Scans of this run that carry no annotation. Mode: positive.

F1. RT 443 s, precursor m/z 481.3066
{[89.058,12],[133.087,9],[137.133,2],[177.109,8],[221.137,3],[276.156,2],[283.265,44],[284.266,8],[479.341,3],[481.308,100]}

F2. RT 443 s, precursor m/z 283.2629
{[81.066,7],[183.144,6],[205.195,7],[243.126,6],[246.223,10],[259.894,10],[263.220,9],[264.238,9],[281.251,9],[283.265,100]}

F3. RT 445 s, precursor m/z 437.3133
{[89.058,9],[98.984,24],[123.043,6],[123.115,8],[129.128,6],[133.084,14],[177.113,11],[283.264,100],[284.275,9],[377.268,6]}

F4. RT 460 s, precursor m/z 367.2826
{[81.069,7],[114.091,8],[179.129,10],[268.304,10],[274.065,11],[315.311,12],[365.162,10],[365.196,8],[365.295,16],[367.280,100]}

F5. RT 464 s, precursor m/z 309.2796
{[81.070,5],[83.048,6],[117.090,7],[121.103,6],[139.142,4],[142.074,4],[175.152,7],[181.157,7],[218.910,6],[309.283,100]}

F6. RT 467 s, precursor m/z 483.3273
{[86.058,5],[99.079,4],[117.089,4],[257.264,3],[464.292,4],[480.276,5],[481.182,4],[481.262,6],[481.353,100],[483.329,87]}

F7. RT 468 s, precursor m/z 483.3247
{[117.092,8],[144.099,8],[165.158,8],[227.201,12],[356.285,8],[361.308,8],[367.357,8],[376.124,9],[481.350,100],[483.322,21]}

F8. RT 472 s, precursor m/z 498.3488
{[89.059,24],[131.070,4],[133.085,33],[177.111,15],[221.139,4],[311.295,100],[312.296,30],[313.303,7],[353.229,4],[498.346,25]}

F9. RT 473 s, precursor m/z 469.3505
{[93.068,7],[120.076,7],[135.117,8],[227.202,8],[267.233,7],[289.290,7],[311.293,9],[349.323,10],[466.508,8],[469.353,100]}

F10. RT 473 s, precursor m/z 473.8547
{[89.058,19],[98.986,12],[117.089,10],[133.085,19],[171.139,18],[199.170,12],[227.200,13],[311.295,100],[312.298,20],[471.330,10]}

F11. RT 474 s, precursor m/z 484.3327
{[87.048,5],[95.086,12],[97.102,5],[109.100,7],[166.090,8],[177.115,6],[311.239,5],[311.295,100],[312.299,30],[313.294,4]}

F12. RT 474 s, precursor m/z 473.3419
{[89.058,25],[117.091,6],[133.085,22],[177.112,14],[199.124,5],[221.137,5],[283.265,7],[311.294,100],[312.299,19],[471.325,4]}

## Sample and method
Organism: Homo sapiens
Instrument: maXis
Study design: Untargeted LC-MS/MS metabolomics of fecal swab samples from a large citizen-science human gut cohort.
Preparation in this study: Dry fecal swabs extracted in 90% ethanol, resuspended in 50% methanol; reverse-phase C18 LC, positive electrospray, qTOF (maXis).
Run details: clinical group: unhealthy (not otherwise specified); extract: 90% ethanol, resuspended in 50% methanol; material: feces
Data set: AmericanGut3K dataset
Keywords: Fecal
